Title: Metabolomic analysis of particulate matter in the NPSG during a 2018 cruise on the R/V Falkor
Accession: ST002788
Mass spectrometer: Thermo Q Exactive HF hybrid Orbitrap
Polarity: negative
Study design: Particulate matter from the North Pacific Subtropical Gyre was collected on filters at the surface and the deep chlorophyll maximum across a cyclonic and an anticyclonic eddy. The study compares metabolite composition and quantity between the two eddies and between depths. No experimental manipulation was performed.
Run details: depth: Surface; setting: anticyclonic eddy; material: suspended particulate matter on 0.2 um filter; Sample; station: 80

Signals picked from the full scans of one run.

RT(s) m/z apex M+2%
1273 728.761 1.8e5 -
1273 349.883 1.7e5 -
1274 569.315 3.2e5 -
1274 750.261 2.2e5 -
1275 204.970 2.6e5 -
1276 792.243 5.7e5 -
1276 463.849 4.2e5 -
1276 157.122 1.6e5 -
1277 450.842 4.8e5 -
1277 284.408 3.2e5 -
1277 443.853 3.1e5 -
1277 376.907 2.8e5 -
1277 630.793 1.7e5 -
1277 416.900 1.6e5 -
1278 523.820 4.5e5 -
1278 719.097 3.0e5 -
1278 315.902 2.8e5 -
1278 644.298 2.7e5 -
1278 822.754 2.1e5 -
1278 845.725 1.8e5 -
1279 727.759 4.6e5 -
1279 716.789 4.4e5 -
1279 376.882 3.9e5 -
1279 675.280 2.9e5 -
1279 146.979 2.4e5 -
1279 239.930 2.3e5 -
1279 800.769 1.9e5 -
1279 91.021 1.8e5 -
1280 556.806 5.1e5 -
1280 549.319 4.4e5 -
1280 711.432 4.2e5 -
1280 682.766 2.4e5 -
1280 720.768 2.4e5 -
1280 283.264 1.8e5 -
1280 249.977 1.6e5 -
1281 602.303 4.5e5 -
1281 527.831 3.5e5 -
1281 227.296 3.4e5 -
1281 738.113 2.7e5 -
1281 629.784 2.5e5 -
1281 185.971 2.1e5 -
1281 162.997 1.6e5 -
1281 792.742 5.5e5 -
1281 655.787 5.1e5 -
1281 732.428 3.5e5 -
1281 343.897 3.2e5 -
1281 803.070 3.0e5 -
1281 60.957 2.6e5 -
1281 270.942 2.3e5 -
1282 866.715 5.0e5 -
1282 124.971 3.7e5 -
1282 124.982 3.5e5 -
1282 273.925 2.3e5 -
1282 356.375 1.3e5 -
1283 574.820 4.9e5 -
1283 527.330 3.3e5 -
1283 369.386 3.0e5 -
1283 593.809 2.9e5 -
1284 337.390 5.1e5 -
1284 832.713 3.7e5 -
1284 747.791 1.9e5 -
1285 397.860 5.8e5 -
1285 845.225 5.4e5 -
1285 838.057 5.2e5 -
1285 708.269 3.4e5 -
1285 683.775 3.4e5 -
1285 699.774 3.2e5 -
1285 576.803 3.2e5 -
1285 782.075 2.9e5 -
1285 817.396 2.9e5 -
1285 139.993 2.6e5 -
1285 60.947 2.5e5 -
1285 728.262 2.4e5 -
1285 833.743 2.0e5 -
1285 323.899 2.0e5 -
1286 655.288 5.6e5 -
1286 159.067 4.9e5 -
1286 315.402 4.7e5 -
1286 661.452 4.6e5 -
1286 754.753 2.8e5 -
1286 173.046 2.8e5 -
1286 237.932 2.5e5 -
1286 878.210 2.3e5 -
1286 717.445 2.2e5 -
1286 789.780 2.1e5 -
1286 255.233 2.1e5 -
1286 486.855 2.0e5 -
1286 116.024 2.0e5 -
1286 257.930 1.8e5 -
1287 171.067 5.4e5 -
1287 676.110 4.6e5 -
1287 516.332 4.5e5 -
1287 873.377 4.1e5 -
1287 569.814 3.8e5 -
1287 138.066 3.6e5 -
1287 160.051 3.1e5 -
1287 187.062 3.1e5 -
1287 803.744 2.3e5 -
1288 568.836 4.9e5 -
1288 609.790 4.4e5 -
1288 160.949 4.1e5 -
1288 610.824 3.8e5 -
1288 692.782 3.0e5 -
1288 335.398 2.9e5 -
1288 534.816 2.8e5 -
1289 124.001 5.5e5 -
1289 128.979 5.2e5 -
1289 852.713 4.8e5 -
1289 167.960 4.6e5 -
1289 799.728 4.5e5 -
1289 381.880 4.5e5 -
1289 171.960 3.7e5 -
1289 246.942 3.5e5 -
1289 790.073 3.2e5 -
1289 500.824 3.1e5 -
1289 116.958 3.0e5 -
1289 343.896 2.4e5 -
1289 81.990 2.1e5 -
1289 760.083 2.1e5 -
1289 293.920 2.0e5 -
1289 814.235 1.8e5 -
1289 779.730 5.8e5 -
1289 752.761 5.3e5 -
1289 897.705 5.2e5 -
1289 860.048 5.0e5 -
1289 123.970 4.3e5 -
1289 503.824 4.1e5 -
1289 349.884 3.6e5 -
1289 761.251 2.9e5 -
1289 185.975 2.8e5 -
1289 515.851 2.6e5 -
1289 177.077 2.4e5 -
1289 166.061 2.4e5 -
1290 311.930 5.8e5 -
1290 175.062 5.5e5 -
1290 183.983 5.3e5 -
1290 123.055 5.1e5 -
1290 734.735 4.9e5 -
1290 82.040 4.7e5 -
1290 277.925 4.6e5 -
1290 111.055 4.4e5 -
1290 377.902 4.1e5 -
1290 138.940 3.7e5 -
1290 186.078 3.4e5 -
1290 71.982 3.3e5 -
1290 135.055 2.5e5 -
1290 108.055 2.1e5 -
1290 165.077 1.5e5 -
1291 149.046 5.2e5 -
1291 162.066 5.1e5 -
1291 124.051 4.8e5 -
1291 121.040 4.4e5 -
1291 161.046 3.6e5 -
1291 146.035 3.6e5 -
1291 133.040 2.8e5 -
1291 176.046 2.3e5 -
1291 127.050 2.1e5 -
1291 112.984 2.0e5 -
1292 135.019 3.0e5 -
1293 127.998 4.9e4 -
